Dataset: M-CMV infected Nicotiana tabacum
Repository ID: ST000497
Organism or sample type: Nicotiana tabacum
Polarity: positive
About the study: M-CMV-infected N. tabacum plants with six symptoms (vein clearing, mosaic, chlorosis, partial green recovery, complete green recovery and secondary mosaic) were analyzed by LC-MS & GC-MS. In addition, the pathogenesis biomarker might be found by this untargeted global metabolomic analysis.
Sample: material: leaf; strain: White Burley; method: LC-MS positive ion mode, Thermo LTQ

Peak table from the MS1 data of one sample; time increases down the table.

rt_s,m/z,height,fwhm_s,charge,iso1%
97,240.2,1.7e4,3,-,-
97,322.2,1.2e4,2,-,-
97,238.3,4.2e4,3,-,-
97,328.2,3.7e4,2,1,27
97,366.1,2.5e4,2,-,-
97,333.3,1.5e4,3,-,-
97,441.0,1.2e4,4,-,-
97,140.1,1.1e4,5,-,-
98,375.4,9.8e3,3,-,-
98,226.2,1.1e4,4,-,-
98,262.2,1.2e4,3,-,-
99,230.2,4.3e4,2,1,16
99,374.2,1.9e4,3,-,-
99,191.1,1.6e4,2,-,-
100,261.2,2.9e4,2,-,-
100,317.3,1.7e4,2,-,-
100,371.2,1.5e4,2,-,-
100,366.1,4.8e4,5,1,24
100,458.1,1.3e4,2,-,-
100,156.1,1.2e4,2,-,-
100,457.0,1.1e4,3,-,-
101,322.3,4.8e4,2,1,25
101,320.0,4.1e4,2,1,19
101,270.1,3.2e4,2,-,-
101,340.2,3.1e4,2,1,12
101,213.0,2.5e4,3,-,-
101,275.2,1.6e4,2,-,-
101,390.1,1.3e4,2,-,-
101,100.0,4.3e4,2,-,-
101,381.1,1.3e4,2,-,-
101,459.2,1.1e4,3,-,-
101,250.1,1.0e4,8,-,-
102,365.5,1.7e4,2,-,-
102,148.1,1.5e4,42,-,-
102,333.3,1.3e4,2,-,-
102,252.1,1.0e4,2,-,-
102,307.2,2.9e4,3,-,-
102,234.1,2.0e4,7,-,-
102,326.2,1.9e4,3,-,-
102,284.1,1.7e4,2,-,-
102,238.2,3.9e4,2,-,-
102,177.1,1.3e4,2,-,-
102,192.1,9.6e3,12,-,-
103,316.4,1.1e4,4,-,-
103,138.1,2.0e4,12,-,-
103,292.2,9.4e3,2,-,-
104,358.1,2.5e4,2,1,23
104,372.1,1.2e4,2,-,-
104,243.3,3.3e4,2,-,-
104,320.1,3.0e4,2,-,-
104,538.3,2.9e4,3,1,23
104,206.1,2.6e4,3,-,-
104,325.2,1.2e4,2,-,-
105,789.7,4.2e4,2,1,45
105,485.5,1.3e4,2,1,28
105,283.3,1.3e4,4,-,-
105,125.1,1.1e4,13,-,-
105,440.4,9.4e3,7,-,-
105,392.1,1.6e4,4,1,26
105,383.3,1.6e4,2,1,19
106,209.2,4.1e4,3,-,-
106,299.3,1.8e4,2,-,-
106,324.1,8.8e3,9,-,-
106,287.2,3.6e4,4,-,-
106,262.2,1.6e4,3,-,-
106,352.3,9.4e3,4,1,36
106,275.2,2.8e4,2,-,-
106,114.1,2.2e4,3,-,-
106,128.1,1.5e4,3,-,-
106,306.2,1.4e4,3,-,-
106,361.2,1.2e4,2,-,-
106,296.0,1.0e4,14,-,-
106,316.2,8.8e3,4,-,-
107,298.1,1.6e4,3,-,-
107,404.4,1.3e4,3,-,-
107,294.1,1.2e4,2,-,-
107,392.8,9.3e3,2,-,-
107,371.1,8.8e3,8,-,-
107,184.1,3.4e4,3,-,-
107,403.6,2.4e4,2,-,-
107,281.2,2.1e4,5,-,-
107,236.3,2.0e4,4,-,-
107,318.2,1.8e4,2,-,-
107,790.7,1.4e4,2,-,-
107,276.2,1.2e4,3,-,-
107,80.2,1.2e4,7,-,-
107,390.5,1.2e4,4,-,-
107,395.2,9.8e3,9,-,-
107,295.2,9.0e3,12,-,-
108,158.2,1.7e4,11,-,-
109,237.1,3.1e4,4,-,-
109,190.1,3.0e4,2,-,-
109,492.1,2.8e4,3,1,29
109,319.1,2.4e4,3,-,-
109,335.3,2.2e4,2,1,34
109,307.2,1.8e4,3,-,-
109,497.6,1.3e4,2,-,-
109,224.1,1.2e4,11,-,-
109,251.2,1.1e4,3,-,-
109,320.1,9.8e3,2,-,-
